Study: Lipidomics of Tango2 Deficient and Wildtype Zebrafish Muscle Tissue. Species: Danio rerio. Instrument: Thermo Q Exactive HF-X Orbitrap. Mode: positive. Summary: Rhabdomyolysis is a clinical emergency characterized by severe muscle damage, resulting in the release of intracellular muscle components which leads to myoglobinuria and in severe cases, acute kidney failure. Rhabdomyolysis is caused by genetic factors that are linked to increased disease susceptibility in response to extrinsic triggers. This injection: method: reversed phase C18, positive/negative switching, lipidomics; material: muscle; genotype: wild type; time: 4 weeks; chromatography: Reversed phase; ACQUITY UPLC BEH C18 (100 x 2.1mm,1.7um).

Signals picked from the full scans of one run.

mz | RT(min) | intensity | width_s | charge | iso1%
818.5690 | 10.33 | 1.8e7 | 9 | 1 | 52
677.5507 | 10.33 | 1.1e7 | 6 | 1 | 48
716.5590 | 10.33 | 1.0e7 | 15 | - | -
695.5604 | 10.33 | 7.6e6 | 7 | 1 | 51
1482.0521 | 10.33 | 6.7e6 | 7 | 1 | 75
1503.1632 | 10.33 | 6.0e6 | 6 | - | -
553.5302 | 10.33 | 4.2e6 | 7 | - | -
506.4938 | 10.33 | 3.9e6 | 13 | - | -
776.5559 | 10.35 | 5.6e7 | 14 | 1 | 51
692.5593 | 10.35 | 4.9e7 | 6 | 1 | 44
1538.1102 | 10.35 | 2.9e7 | 6 | 1 | 89
1512.0962 | 10.35 | 2.3e7 | 7 | 1 | 93
962.6643 | 10.35 | 2.2e7 | 7 | 1 | 72
635.5399 | 10.35 | 2.0e7 | 7 | 1 | 59
341.3050 | 10.35 | 1.1e7 | 6 | - | -
1525.0944 | 10.35 | 9.3e6 | 9 | - | -
641.5148 | 10.35 | 8.7e6 | 9 | 1 | 56
658.5416 | 10.35 | 7.8e6 | 5 | 1 | 40
1624.1947 | 10.35 | 7.0e6 | 11 | 1 | 96
1464.1482 | 10.35 | 6.6e6 | 11 | 1 | 89
328.2634 | 10.35 | 5.0e6 | 9 | - | -
1278.3545 | 10.35 | 3.3e6 | 23 | - | -
609.5245 | 10.37 | 4.9e7 | 7 | 1 | 52
1540.1777 | 10.37 | 3.5e7 | 7 | 1 | 82
1516.0630 | 10.37 | 2.3e7 | 5 | 1 | 118
1515.1610 | 10.37 | 1.7e7 | 5 | - | -
788.5200 | 10.37 | 1.6e7 | 7 | 1 | 46
1587.1901 | 10.37 | 1.4e7 | 9 | 1 | 59
632.5250 | 10.37 | 1.4e7 | 9 | - | -
1590.1848 | 10.37 | 1.2e7 | 5 | 1 | 86
589.4827 | 10.37 | 8.2e6 | 7 | 1 | 41
606.5103 | 10.37 | 7.1e6 | 7 | - | -
333.2423 | 10.37 | 6.8e6 | 9 | - | -
728.5600 | 10.37 | 6.6e6 | 6 | - | -
804.4940 | 10.37 | 3.6e6 | 5 | - | -
310.3105 | 10.37 | 2.7e6 | 7 | - | -
712.5282 | 10.37 | 2.7e6 | 6 | - | -
701.6187 | 10.37 | 2.3e6 | 15 | - | -
1350.3723 | 10.37 | 2.3e6 | 7 | 1 | 115
848.6171 | 10.39 | 4.4e7 | 9 | 1 | 55
1552.1717 | 10.39 | 3.6e7 | 11 | 1 | 88
1578.1843 | 10.39 | 2.5e7 | 15 | 1 | 100
1566.1802 | 10.39 | 2.3e7 | 15 | 1 | 87
904.6434 | 10.39 | 2.1e7 | 6 | 1 | 51
1558.0746 | 10.39 | 1.7e7 | 5 | 1 | 80
826.6328 | 10.39 | 1.5e7 | 6 | 1 | 41
339.2894 | 10.39 | 1.1e7 | 7 | - | -
1612.1920 | 10.39 | 1.1e7 | 7 | 1 | 95
1648.2049 | 10.39 | 8.4e6 | 9 | 1 | 89
1536.1848 | 10.39 | 8.1e6 | 11 | - | -
1575.1940 | 10.39 | 8.1e6 | 5 | - | -
616.5016 | 10.39 | 8.0e6 | 7 | - | -
313.2737 | 10.39 | 6.7e6 | 9 | - | -
536.5039 | 10.39 | 4.2e6 | 5 | - | -
882.5982 | 10.39 | 3.6e6 | 10 | - | -
549.4875 | 10.39 | 3.5e6 | 8 | - | -
1628.2013 | 10.42 | 4.4e7 | 6 | 1 | 100
1640.2005 | 10.42 | 3.5e7 | 6 | 1 | 107
1600.1280 | 10.42 | 3.2e7 | 6 | 1 | 106
790.5751 | 10.42 | 5.6e6 | 14 | - | -
856.5837 | 10.44 | 4.7e7 | 9 | 1 | 59
1632.1978 | 10.44 | 4.5e7 | 8 | 1 | 90
1694.2115 | 10.44 | 4.5e7 | 6 | 1 | 105
1593.1695 | 10.44 | 3.6e7 | 9 | - | -
742.5746 | 10.44 | 2.0e7 | 11 | 1 | 59
1626.1528 | 10.44 | 1.6e7 | 5 | 1 | 103
872.5588 | 10.44 | 1.5e7 | 9 | 1 | 55
930.6598 | 10.44 | 7.8e6 | 6 | - | -
1614.1682 | 10.44 | 5.7e6 | 8 | - | -
603.4983 | 10.44 | 5.6e6 | 11 | 1 | 60
797.5091 | 10.44 | 4.4e6 | 5 | - | -
1574.4329 | 10.44 | 2.7e6 | 19 | - | -
1656.1993 | 10.46 | 2.5e7 | 6 | 1 | 88
1585.1422 | 10.46 | 9.5e6 | 7 | - | -
1616.1789 | 10.46 | 9.0e6 | 10 | - | -
1652.2036 | 10.46 | 6.8e6 | 5 | 1 | 98
1589.1343 | 10.46 | 6.1e6 | 6 | - | -
620.5256 | 10.46 | 5.0e6 | 10 | - | -
1683.2167 | 10.46 | 4.7e6 | 6 | - | -
585.4879 | 10.46 | 4.5e6 | 11 | - | -
981.2793 | 10.46 | 3.5e6 | 16 | - | -
1058.2952 | 10.46 | 3.5e6 | 14 | - | -
1576.1337 | 10.48 | 3.1e7 | 6 | 1 | 90
866.6285 | 10.48 | 1.0e7 | 9 | 1 | 54
334.1274 | 10.48 | 4.0e6 | 33 | - | -
540.5355 | 10.48 | 3.8e6 | 5 | - | -
325.2736 | 10.48 | 3.1e6 | 5 | - | -
1594.1781 | 10.50 | 5.0e7 | 10 | 1 | 84
621.5251 | 10.50 | 2.2e7 | 8 | 1 | 49
1484.0671 | 10.50 | 1.9e7 | 5 | 1 | 91
1453.0990 | 10.50 | 1.8e7 | 6 | 1 | 86
886.6348 | 10.50 | 1.5e7 | 9 | 1 | 52
364.2612 | 10.50 | 1.1e7 | 6 | - | -
1514.1151 | 10.50 | 1.1e7 | 7 | 1 | 87
378.2770 | 10.50 | 9.0e6 | 6 | - | -
710.5615 | 10.50 | 8.2e6 | 5 | - | -
569.5412 | 10.50 | 7.0e6 | 6 | - | -
266.2844 | 10.50 | 6.0e6 | 6 | - | -
1483.1460 | 10.50 | 5.3e6 | 5 | - | -
1426.3937 | 10.50 | 3.5e6 | 17 | - | -
831.5737 | 10.50 | 2.7e6 | 11 | - | -
1506.1562 | 10.52 | 4.6e7 | 10 | 1 | 74
613.5194 | 10.52 | 4.6e7 | 7 | 1 | 35
719.6077 | 10.52 | 3.2e7 | 6 | 1 | 50
1480.1402 | 10.52 | 2.0e7 | 10 | 1 | 70
922.6534 | 10.52 | 2.0e7 | 5 | 1 | 51
583.5091 | 10.52 | 1.7e7 | 7 | 1 | 33
780.5913 | 10.52 | 1.7e7 | 6 | - | -
1476.0982 | 10.52 | 1.4e7 | 5 | 1 | 73
563.5035 | 10.52 | 1.3e7 | 7 | 1 | 30
1540.1663 | 10.52 | 1.2e7 | 9 | - | -
361.2739 | 10.52 | 1.2e7 | 7 | - | -
1467.0584 | 10.52 | 1.2e7 | 5 | - | -
704.5239 | 10.52 | 1.2e7 | 7 | 1 | 58
385.2737 | 10.52 | 1.1e7 | 9 | - | -
639.5348 | 10.52 | 1.1e7 | 15 | - | -
1523.1137 | 10.52 | 9.7e6 | 7 | - | -
1488.0950 | 10.52 | 9.0e6 | 9 | 1 | 71
387.2895 | 10.52 | 8.7e6 | 6 | - | -
1475.0783 | 10.52 | 7.9e6 | 5 | - | -
1461.1028 | 10.52 | 7.8e6 | 6 | 1 | 83
668.6193 | 10.52 | 7.1e6 | 9 | - | -
390.2770 | 10.52 | 6.2e6 | 6 | - | -
886.5928 | 10.52 | 5.7e6 | 5 | - | -
280.2998 | 10.52 | 5.6e6 | 5 | - | -
1491.1584 | 10.52 | 5.6e6 | 16 | - | -
1472.0606 | 10.52 | 5.4e6 | 5 | - | -
1549.1350 | 10.52 | 5.4e6 | 5 | - | -
833.6559 | 10.52 | 5.3e6 | 5 | - | -
552.5352 | 10.52 | 5.2e6 | 6 | - | -
780.6345 | 10.52 | 5.1e6 | 9 | - | -
1587.1667 | 10.52 | 3.5e6 | 5 | - | -
730.5394 | 10.54 | 5.1e7 | 7 | 1 | 45
589.5196 | 10.54 | 4.4e7 | 7 | 1 | 39
1532.1673 | 10.54 | 3.0e7 | 12 | - | -
1478.1594 | 10.54 | 1.3e7 | 7 | 1 | 103
766.5784 | 10.54 | 1.0e7 | 6 | 1 | 40
1502.1214 | 10.54 | 9.6e6 | 10 | 1 | 114
827.6662 | 10.54 | 9.2e6 | 5 | - | -
591.5340 | 10.54 | 7.6e6 | 9 | - | -
1057.2980 | 10.54 | 5.5e6 | 72 | - | -
1204.3354 | 10.54 | 4.6e6 | 57 | 1 | 80
1132.3158 | 10.54 | 3.5e6 | 21 | - | -
384.3259 | 10.54 | 3.3e6 | 12 | - | -
1277.3564 | 10.54 | 3.2e6 | 31 | - | -
1325.9024 | 10.56 | 4.7e7 | 5 | 1 | 92
327.0782 | 10.56 | 4.0e7 | 5 | 1 | 15
824.6120 | 10.56 | 3.9e7 | 12 | 1 | 42
680.4804 | 10.56 | 3.2e7 | 6 | 1 | 54
383.1400 | 10.56 | 2.4e7 | 5 | - | -
836.5454 | 10.56 | 2.4e7 | 6 | 1 | 64
721.5084 | 10.56 | 1.8e7 | 5 | - | -
723.5101 | 10.56 | 1.5e7 | 5 | - | -
657.5460 | 10.56 | 1.3e7 | 6 | - | -
763.6327 | 10.56 | 1.2e7 | 5 | - | -
1600.1991 | 10.56 | 1.1e7 | 6 | 1 | 104
414.8096 | 10.56 | 9.3e6 | 5 | - | -
1627.2038 | 10.56 | 9.1e6 | 6 | - | -
251.0469 | 10.56 | 8.8e6 | 5 | - | -
1662.2082 | 10.56 | 6.5e6 | 11 | 1 | 101
1575.1810 | 10.56 | 5.8e6 | 5 | - | -
362.3266 | 10.56 | 4.8e6 | 15 | - | -
1638.2040 | 10.56 | 4.6e6 | 7 | - | -
980.2789 | 10.56 | 4.5e6 | 27 | - | -
368.4255 | 10.56 | 4.3e6 | 10 | - | -
431.1345 | 10.56 | 4.1e6 | 32 | - | -
240.2322 | 10.56 | 3.6e6 | 6 | - | -
982.2772 | 10.56 | 3.2e6 | 31 | - | -
738.5429 | 10.56 | 3.0e6 | 16 | - | -
874.6340 | 10.56 | 2.5e6 | 7 | - | -
681.6511 | 10.56 | 2.5e6 | 14 | - | -
750.6016 | 10.58 | 5.6e7 | 6 | 1 | 50
846.6381 | 10.58 | 3.1e7 | 6 | 1 | 58
1504.1755 | 10.58 | 2.5e7 | 7 | 1 | 89
798.5640 | 10.58 | 1.9e7 | 5 | 1 | 54
731.6068 | 10.58 | 1.1e7 | 6 | - | -
876.6100 | 10.58 | 1.0e7 | 5 | - | -
658.5447 | 10.58 | 8.9e6 | 9 | - | -
778.5733 | 10.58 | 7.5e6 | 10 | - | -
337.2737 | 10.58 | 5.6e6 | 6 | - | -
782.6070 | 10.60 | 3.6e7 | 9 | 1 | 52
776.6172 | 10.60 | 3.5e7 | 6 | 1 | 56
1562.1808 | 10.60 | 2.9e7 | 6 | 1 | 83
1533.1701 | 10.60 | 2.8e7 | 11 | - | -
677.5507 | 10.60 | 2.8e7 | 6 | 1 | 50
706.5737 | 10.60 | 1.8e7 | 6 | 1 | 43
1559.1892 | 10.60 | 1.6e7 | 13 | 1 | 53
1648.1905 | 10.60 | 8.6e6 | 5 | - | -
755.6069 | 10.60 | 7.0e6 | 12 | - | -
753.5577 | 10.60 | 5.5e6 | 15 | - | -
641.5144 | 10.60 | 5.1e6 | 11 | - | -
428.3192 | 10.60 | 4.8e6 | 5 | - | -
573.4875 | 10.60 | 2.8e6 | 5 | - | -
814.5362 | 10.62 | 1.7e7 | 8 | 1 | 58
1610.1145 | 10.62 | 9.3e6 | 5 | - | -
1510.1808 | 10.62 | 7.6e6 | 5 | - | -
218.8412 | 10.64 | 1.6e7 | 37 | - | -
354.2791 | 10.64 | 6.5e6 | 6 | - | -
1578.1510 | 10.67 | 3.2e7 | 10 | 1 | 91
1602.1476 | 10.67 | 8.9e6 | 5 | 1 | 88
